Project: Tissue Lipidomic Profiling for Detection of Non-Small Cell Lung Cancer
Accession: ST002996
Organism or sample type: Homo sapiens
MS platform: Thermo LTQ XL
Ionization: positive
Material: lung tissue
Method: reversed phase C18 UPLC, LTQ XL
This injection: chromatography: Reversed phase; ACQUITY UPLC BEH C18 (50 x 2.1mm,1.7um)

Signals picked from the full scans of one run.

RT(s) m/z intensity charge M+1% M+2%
189 256.2293 4.8e3 - - -
189 638.3327 4.7e3 - - -
189 272.2246 4.3e3 - - -
189 330.3398 2.9e3 - - -
189 214.0913 2.0e3 - - -
189 302.3079 2.0e3 - - -
189 618.8951 1.9e3 - - -
191 61.0642 2.6e4 - - -
191 196.1173 1.7e3 - - -
194 301.1400 1.3e4 - - -
194 368.4228 4.4e3 - - -
194 234.1328 1.9e3 - - -
196 79.0206 5.5e4 - - -
196 290.1958 3.1e4 - - -
196 61.0390 2.1e4 - - -
196 72.0550 3.3e3 - - -
199 261.9639 2.7e3 - - -
199 246.1716 1.7e3 - - -
199 329.9483 1.7e3 - - -
201 144.1014 5.5e3 - - -
201 136.0618 5.1e3 - - -
201 188.1275 2.5e3 - - -
201 98.0706 2.1e3 - - -
201 86.0593 1.7e3 - - -
204 69.0441 2.1e4 - - -
204 186.0444 2.0e4 - - -
204 124.0945 1.3e4 - - -
204 136.0611 6.3e3 - - -
204 301.1439 5.2e3 - - -
204 123.0942 4.1e3 - - -
204 384.3395 3.2e3 - - -
204 201.0097 2.2e3 - - -
206 103.1112 3.8e4 - - -
206 214.0888 5.0e3 - - -
206 197.2081 4.8e3 - - -
206 431.1763 4.1e3 - - -
206 239.1481 2.2e3 - - -
206 382.3298 1.7e3 - - -
209 60.0438 3.7e4 - - -
209 172.0963 1.8e3 - - -
211 79.0206 5.8e4 - - -
211 243.1776 2.1e3 - - -
211 189.0966 1.8e3 - - -
214 197.2117 7.2e3 - - -
214 102.1255 7.0e3 - - -
214 64.0143 5.9e3 - - -
214 338.3449 5.6e3 - - -
214 280.9912 2.6e3 - - -
214 318.3022 1.8e3 - - -
216 59.0598 4.2e4 - - -
216 130.0861 2.6e3 - - -
216 260.1847 2.6e3 - - -
219 197.1281 3.1e4 - - -
219 61.0642 3.0e4 - - -
219 123.0548 2.0e4 - - -
219 101.0704 6.1e3 - - -
219 194.1169 3.1e3 - - -
219 125.9866 3.0e3 - - -
219 182.9847 1.9e3 - - -
219 97.0390 1.8e3 - - -
219 131.0820 1.7e3 - - -
221 88.0751 4.8e4 - - -
221 85.0582 3.2e4 - - -
221 153.1023 3.1e3 - - -
221 151.0345 2.8e3 - - -
221 211.0861 1.8e3 - - -
221 200.1274 1.8e3 - - -
224 181.1330 2.4e3 - - -
224 432.2360 2.1e3 - - -
226 110.0594 1.3e4 - - -
226 291.2019 2.1e3 - - -
226 174.1120 1.9e3 - - -
226 302.1435 1.9e3 - - -
226 384.3698 1.8e3 - - -
226 123.0956 1.7e3 - - -
226 116.1064 1.7e3 - - -
229 96.0438 9.7e3 - - -
229 201.0076 5.6e3 - - -
229 358.3711 2.5e3 - - -
231 242.1772 6.4e3 - - -
231 235.0020 3.3e3 - - -
231 151.0973 1.9e3 - - -
234 199.1434 3.9e3 - - -
234 131.0808 3.8e3 - - -
234 152.0714 2.9e3 - - -
234 452.3891 2.6e3 - - -
234 117.1017 2.2e3 - - -
234 618.9046 2.0e3 - - -
236 452.3817 2.9e3 - - -
236 214.0914 2.4e3 - - -
236 121.1241 2.1e3 - - -
236 702.2107 1.8e3 - - -
239 116.1428 2.1e4 - - -
239 123.0893 3.0e3 - - -
239 422.3065 2.5e3 - - -
239 429.4031 2.3e3 - - -
241 225.1482 2.2e4 - - -
241 484.4693 4.9e3 - - -
241 484.4770 3.3e3 - - -
241 384.3617 3.2e3 - - -
244 488.3910 9.5e3 - - -
244 218.1406 5.7e3 - - -
244 488.3989 4.2e3 - - -
244 88.0498 4.0e3 - - -
244 212.1503 3.1e3 - - -
244 279.0924 1.9e3 - - -
244 414.2676 1.7e3 - - -
246 130.1595 2.3e3 - - -
246 79.0215 2.1e3 - - -
248 105.0417 8.2e4 - - -
248 197.2083 1.0e4 - - -
248 199.1371 8.4e3 - - -
248 338.3225 8.4e3 - - -
248 422.2915 6.2e3 - - -
248 675.7308 5.9e3 - - -
248 338.3653 5.2e3 - - -
248 649.6565 5.0e3 - - -
248 429.7818 4.9e3 - - -
248 675.7176 4.1e3 - - -
248 312.3255 3.6e3 - - -
248 675.7442 2.9e3 - - -
248 142.9474 2.6e3 - - -
248 189.3531 2.5e3 - - -
248 189.3482 2.1e3 - - -
248 197.2898 2.1e3 - - -
248 241.7532 2.0e3 - - -
248 189.3613 1.9e3 - - -
248 60.4381 1.9e3 - - -
248 189.3224 1.9e3 - - -
248 68.7653 1.9e3 - - -
248 250.1773 1.7e3 - - -
251 59.0598 8.0e4 - - -
251 75.1877 5.1e4 - - -
251 697.6555 2.2e4 1 38 -
251 197.2143 9.2e3 - - -
251 385.3569 6.4e3 - - -
251 678.6935 5.7e3 - - -
251 84.5862 5.2e3 - - -
251 171.1508 5.0e3 - - -
251 422.2981 4.2e3 - - -
251 406.3385 3.5e3 - - -
251 618.8859 3.5e3 - - -
251 168.9211 3.0e3 - - -
251 497.3140 3.0e3 - - -
251 649.6675 2.9e3 - - -
251 315.7602 2.4e3 - - -
251 1229.7138 2.3e3 - - -
251 189.3414 2.1e3 - - -
251 189.3484 1.9e3 - - -
251 202.1431 1.8e3 - - -
251 1142.2746 1.8e3 - - -
251 236.1146 1.7e3 - - -
253 338.3490 2.7e4 1 28 89
253 338.3322 2.1e4 1 22 -
253 356.3697 1.4e4 - - -
253 675.6586 1.3e4 1 47 -
253 199.1405 7.7e3 - - -
253 227.1661 6.6e3 - - -
253 350.2648 3.5e3 - - -
253 406.3186 3.0e3 - - -
253 149.0224 3.0e3 - - -
253 70.9349 2.7e3 - - -
253 142.9379 2.7e3 - - -
253 189.3357 2.0e3 - - -
253 189.3376 2.0e3 - - -
253 189.3517 1.9e3 - - -
253 189.3332 1.9e3 - - -
253 189.3247 1.7e3 - - -
255 290.1986 1.2e4 - - -
255 197.2097 8.5e3 - - -
255 64.0176 5.0e3 - - -
255 197.1301 4.3e3 - - -
255 967.0037 3.3e3 - - -
255 90.9761 3.1e3 - - -
255 124.0386 2.3e3 - - -
255 189.3560 2.3e3 - - -
255 199.1497 2.0e3 - - -
255 189.3661 1.9e3 - - -
255 189.3443 1.9e3 - - -
255 189.3269 1.9e3 - - -
255 189.3305 1.8e3 - - -
255 198.1312 1.8e3 - - -
255 382.3298 1.7e3 - - -
260 103.1112 5.1e4 - - -
260 392.2904 9.2e3 - - -
260 151.0970 2.4e3 - - -
260 333.1516 2.0e3 - - -
260 384.3299 1.9e3 - - -
263 360.3269 9.8e3 - - -
263 100.1115 6.8e3 - - -
263 103.0940 5.3e3 - - -
263 199.1410 3.5e3 - - -
263 258.1713 2.9e3 - - -
265 384.3392 6.8e3 - - -
265 384.3575 6.6e3 - - -
265 121.1199 3.1e3 - - -
265 226.1512 2.0e3 - - -
265 260.1849 1.9e3 - - -
268 244.1928 6.0e3 - - -
268 195.1241 4.9e3 - - -
